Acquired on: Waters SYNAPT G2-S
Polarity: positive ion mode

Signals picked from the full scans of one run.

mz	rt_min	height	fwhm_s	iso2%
685.2285	11.96	2.5e3	56	-
264.0901	11.96	2.5e3	25	-
639.1839	11.96	1.7e3	21	-
127.0389	12.04	5.7e3	26	-
276.1436	12.04	3.6e3	30	-
335.0819	12.04	3.3e3	25	-
636.2695	12.04	2.4e3	34	-
407.2270	12.04	2.0e3	34	-
304.9999	12.11	5.3e3	25	-
216.0863	12.11	3.5e3	25	-
601.1315	12.11	3.5e3	30	-
333.0848	12.11	3.4e3	56	-
274.0923	12.11	3.1e3	30	-
696.3501	12.11	1.9e3	47	-
592.1493	12.11	1.8e3	51	-
242.6411	12.19	3.3e3	34	-
302.1465	12.19	1.3e3	39	-
429.0881	12.25	4.6e3	21	-
834.2255	12.25	3.0e3	68	-
297.1438	12.25	2.8e3	39	-
240.2316	12.34	5.9e3	65	-
686.1972	12.34	4.4e3	84	-
268.2626	12.34	3.0e3	90	-
840.3867	12.34	2.5e3	39	-
623.1644	12.34	2.4e3	72	-
474.1457	12.34	2.3e3	68	-
833.4191	12.34	1.6e3	30	-
163.0386	12.34	1.5e3	17	-
258.2783	12.34	1.3e3	17	-
704.2383	12.40	5.0e3	81	-
685.2161	12.40	3.0e3	55	-
109.0284	12.46	6.1e3	39	-
147.1127	12.46	3.9e3	30	-
273.1439	12.46	2.8e3	47	-
829.4269	12.46	2.0e3	25	-
761.2025	12.54	4.5e3	26	-
116.0705	12.54	3.0e3	56	-
346.2081	12.54	2.9e3	17	-
842.4021	12.54	1.9e3	21	-
206.1516	12.54	1.8e3	60	-
810.1253	12.54	1.7e3	25	-
839.4032	12.54	1.3e3	21	-
848.4002	12.60	5.4e3	21	-
129.1022	12.60	3.9e3	37	-
397.2535	12.60	1.6e3	30	-
346.0869	12.69	5.5e3	17	-
370.0979	12.69	5.4e3	17	-
280.0957	12.69	2.4e3	93	-
246.0963	12.75	5.0e3	17	-
565.1350	12.75	2.6e3	16	-
309.1646	12.75	2.3e3	26	-
246.1805	12.83	4.8e3	17	-
842.4210	12.83	1.8e3	39	-
829.1015	12.83	1.7e3	44	-
244.1652	12.83	1.7e3	34	-
658.3491	12.83	1.7e3	39	-
797.1930	12.89	3.6e3	26	-
692.3680	12.89	2.2e3	56	-
454.2749	12.89	2.1e3	16	-
263.1593	12.96	4.5e3	26	-
230.2471	12.96	2.1e3	132	-
206.1516	12.96	1.1e3	21	-
297.1444	12.96	1.1e3	25	-
431.2338	13.04	4.4e3	30	-
597.1655	13.04	4.2e3	153	-
468.0739	13.04	2.6e3	98	-
840.3979	13.04	2.4e3	30	-
730.1887	13.04	2.1e3	16	-
633.0982	13.04	1.5e3	34	-
503.3139	13.04	1.1e3	30	-
328.6938	13.10	3.9e3	17	-
830.4279	13.10	2.6e3	21	-
357.2228	13.10	2.2e3	17	-
686.2307	13.10	1.6e3	26	-
762.2073	13.18	3.5e3	26	-
721.2564	13.18	1.6e3	25	-
812.7165	13.18	1.5e3	21	-
679.1243	13.18	1.5e3	38	-
512.1004	13.18	1.4e3	38	-
277.1386	13.33	4.6e3	21	-
259.1280	13.33	4.2e3	56	-
601.3321	13.33	2.6e3	42	-
823.4104	13.33	1.8e3	30	-
258.2784	13.33	1.2e3	34	-
550.1564	13.39	4.9e3	26	-
485.0814	13.45	3.1e3	204	-
251.1130	13.45	3.0e3	30	-
310.1863	13.45	2.1e3	25	-
495.1237	13.45	1.9e3	46	-
840.4136	13.45	1.8e3	16	-
549.1487	13.54	5.0e3	204	-
781.2442	13.54	5.0e3	63	-
615.3450	13.54	3.4e3	51	-
623.1629	13.54	3.2e3	60	-
831.2329	13.54	3.0e3	60	-
705.2398	13.54	2.6e3	51	-
834.2483	13.54	2.6e3	38	-
109.1010	13.54	2.5e3	60	-
661.1147	13.54	2.5e3	46	-
835.1691	13.54	2.4e3	26	-
639.1848	13.54	1.9e3	51	-
469.0732	13.54	1.4e3	33	-
767.3010	13.60	4.0e3	55	-
841.2799	13.60	3.6e3	72	-
720.2585	13.60	2.9e3	81	-
163.0387	13.60	2.2e3	63	-
825.2740	13.68	4.1e3	17	-
847.1935	13.68	3.0e3	37	-
730.1946	13.68	2.9e3	43	-
845.7556	13.74	3.2e3	38	-
793.3880	13.74	3.2e3	38	-
806.3984	13.74	3.1e3	42	-
823.1783	13.74	3.1e3	38	-
840.3873	13.74	2.8e3	30	-
814.1988	13.83	5.2e3	38	-
842.2782	13.83	4.3e3	33	-
642.2010	13.83	2.8e3	116	-
832.3919	13.83	2.8e3	38	-
744.2228	13.83	2.2e3	51	-
789.1874	13.83	2.1e3	25	-
822.3958	13.89	3.6e3	25	-
842.3967	13.89	3.3e3	30	-
845.6467	13.89	2.5e3	38	-
825.2916	13.89	2.2e3	46	-
713.2165	13.89	2.2e3	107	-
786.2712	13.89	2.0e3	30	-
844.9574	13.89	2.0e3	38	-
825.1389	13.95	4.2e3	93	-
842.4109	13.95	4.1e3	56	-
766.8730	13.95	3.9e3	25	-
842.3463	13.95	3.6e3	42	-
847.6475	13.95	3.4e3	35	-
801.8524	13.95	3.2e3	21	-
807.2894	13.95	3.0e3	51	-
767.0029	13.95	2.9e3	33	-
840.1479	13.95	2.8e3	38	-
841.8606	13.95	2.6e3	35	-
849.5060	13.95	2.1e3	35	-
814.1439	14.03	3.8e3	94	-
763.0492	14.09	5.2e3	47	-
763.3563	14.09	4.6e3	25	-
799.3254	14.09	4.3e3	63	-
785.9935	14.09	4.3e3	21	-
799.5155	14.09	3.8e3	21	-
811.1448	14.09	3.3e3	42	-
730.2185	14.09	3.0e3	25	-
763.4650	14.09	2.7e3	30	-
841.6515	14.09	2.5e3	51	-
805.8052	14.09	2.3e3	30	-
839.5474	14.18	5.4e3	33	-
643.1380	14.18	4.5e3	219	-
808.8340	14.18	4.1e3	33	-
809.0470	14.18	3.0e3	33	-
685.2253	14.24	4.8e3	164	-
746.3831	14.24	3.1e3	72	-
551.1836	14.24	2.8e3	109	-
826.4361	14.24	2.5e3	68	-
781.2566	14.24	2.3e3	25	-
814.1322	14.32	5.1e3	21	-
814.0441	14.32	3.7e3	63	-
746.2924	14.32	3.2e3	17	-
567.1590	14.32	3.2e3	266	-
746.5529	14.32	2.8e3	52	-
814.5073	14.32	2.4e3	42	-
808.7901	14.32	2.4e3	37	-
814.0592	14.38	4.9e3	77	-
746.3746	14.38	4.9e3	33	-
769.4183	14.38	3.8e3	54	-
725.2154	14.38	3.6e3	186	-
746.4635	14.38	3.4e3	77	-
849.1042	14.38	1.9e3	33	-
832.2246	14.44	5.1e3	30	-
841.1024	14.44	3.6e3	35	-
831.2646	14.44	1.9e3	35	-
814.3314	14.53	5.0e3	46	-
813.9541	14.53	2.6e3	38	-
814.4658	14.53	2.5e3	43	-
768.8746	14.53	2.2e3	37	-
768.9560	14.53	2.2e3	26	-
709.9277	14.59	5.9e3	17	-
814.4110	14.59	4.4e3	63	-
705.2149	14.59	4.1e3	33	-
814.4829	14.59	3.2e3	25	-
828.9655	14.59	2.4e3	59	-
846.4655	14.59	2.0e3	43	-
824.2693	14.67	3.4e3	93	-
814.1932	14.73	3.9e3	47	-
810.1259	14.73	3.4e3	33	-
468.0744	14.73	2.8e3	109	-
705.3072	14.73	2.6e3	33	-
841.1583	14.73	2.4e3	38	-
846.0577	14.82	5.6e3	35	-
769.2429	14.82	4.8e3	56	-
785.3236	14.82	3.8e3	42	-
845.8512	14.82	3.7e3	47	-
792.1673	14.82	2.8e3	56	-
782.4037	14.82	2.6e3	26	-
774.2247	14.82	2.4e3	56	-
803.2289	14.82	2.3e3	51	-
550.1565	14.82	1.9e3	51	-
